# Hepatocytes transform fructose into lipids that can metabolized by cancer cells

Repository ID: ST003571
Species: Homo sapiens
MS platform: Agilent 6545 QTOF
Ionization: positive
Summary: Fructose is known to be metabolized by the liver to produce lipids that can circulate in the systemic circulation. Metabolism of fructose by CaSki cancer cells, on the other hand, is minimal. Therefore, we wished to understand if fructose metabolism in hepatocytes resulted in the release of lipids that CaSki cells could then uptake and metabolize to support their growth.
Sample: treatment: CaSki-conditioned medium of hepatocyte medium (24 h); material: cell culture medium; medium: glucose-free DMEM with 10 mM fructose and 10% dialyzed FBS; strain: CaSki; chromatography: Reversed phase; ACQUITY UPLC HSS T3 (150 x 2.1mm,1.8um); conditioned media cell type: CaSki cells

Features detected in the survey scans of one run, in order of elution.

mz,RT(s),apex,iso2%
1496.6,182,4.0e2,-
200.2,183,4.7e2,-
658.5,183,3.0e2,-
286.3,183,5.1e2,-
587.9,184,6.3e2,-
1068.6,184,3.2e2,-
412.9,184,3.9e2,-
764.8,184,3.1e2,-
516.4,185,6.4e2,-
581.9,185,6.2e2,-
543.8,186,5.8e2,-
264.2,186,5.7e2,-
521.8,186,5.4e2,-
565.9,187,5.8e2,-
760.5,187,4.1e2,-
1024.6,187,5.0e2,-
1012.7,188,3.1e2,-
486.3,188,3.8e2,-
371.3,189,4.7e2,-
640.4,189,4.6e2,-
390.9,189,3.9e2,-
1452.7,189,2.8e2,-
572.4,190,3.0e2,-
499.8,191,4.1e2,-
640.9,191,3.0e2,-
937.6,192,5.1e2,-
477.3,192,4.5e2,-
566.8,192,3.5e2,-
477.8,192,2.9e2,-
493.9,193,6.4e2,-
499.3,193,6.1e2,-
515.9,193,6.1e2,-
538.4,193,3.0e2,-
524.5,194,5.3e2,-
716.4,194,2.6e2,-
471.8,197,5.4e2,-
449.8,197,4.6e2,-
1474.7,197,3.7e2,-
412.9,198,3.5e2,-
849.5,198,5.5e2,-
206.2,199,6.5e2,-
880.6,199,5.8e2,-
535.3,199,3.8e2,-
805.5,201,6.3e2,-
528.4,201,4.2e2,-
427.3,201,5.1e2,-
588.8,202,3.3e2,-
258.3,203,5.0e2,-
837.6,203,3.7e2,-
214.9,203,3.6e2,-
218.2,207,4.3e2,-
390.9,208,3.4e2,-
705.5,210,6.2e2,-
792.8,211,5.1e2,-
588.8,211,3.3e2,-
535.3,211,3.0e2,-
892.5,211,2.4e2,-
786.8,212,2.7e2,-
672.4,213,5.7e2,-
717.4,214,4.0e2,-
315.3,216,5.9e2,-
296.3,217,4.4e2,-
253.2,217,5.3e2,-
764.8,218,2.8e2,-
1342.7,218,2.5e2,-
617.5,219,6.5e2,-
588.8,219,3.7e2,-
848.5,219,3.2e2,-
628.4,219,4.2e2,-
1254.7,219,2.9e2,-
530.4,220,4.7e2,-
226.3,222,4.5e2,-
584.4,223,3.4e2,-
588.8,223,3.3e2,-
269.3,223,2.8e2,-
1452.7,223,3.1e2,-
283.3,227,2.6e2,-
332.3,228,5.1e2,-
1496.6,228,3.7e2,-
412.9,229,3.4e2,-
848.5,229,3.4e2,-
258.3,231,4.3e2,-
214.9,232,3.3e2,-
617.4,232,3.2e2,-
655.3,233,4.9e2,-
590.4,233,3.5e2,-
568.4,236,5.1e2,-
390.9,237,5.0e2,-
546.9,237,3.7e2,-
1342.7,237,3.2e2,-
423.3,238,6.3e2,-
566.8,238,3.1e2,-
1452.7,238,2.7e2,-
521.3,240,3.4e2,-
401.3,243,3.6e2,-
1342.7,243,2.7e2,-
524.4,244,5.7e2,-
412.9,244,3.8e2,-
524.9,244,4.9e2,-
804.5,245,3.6e2,-
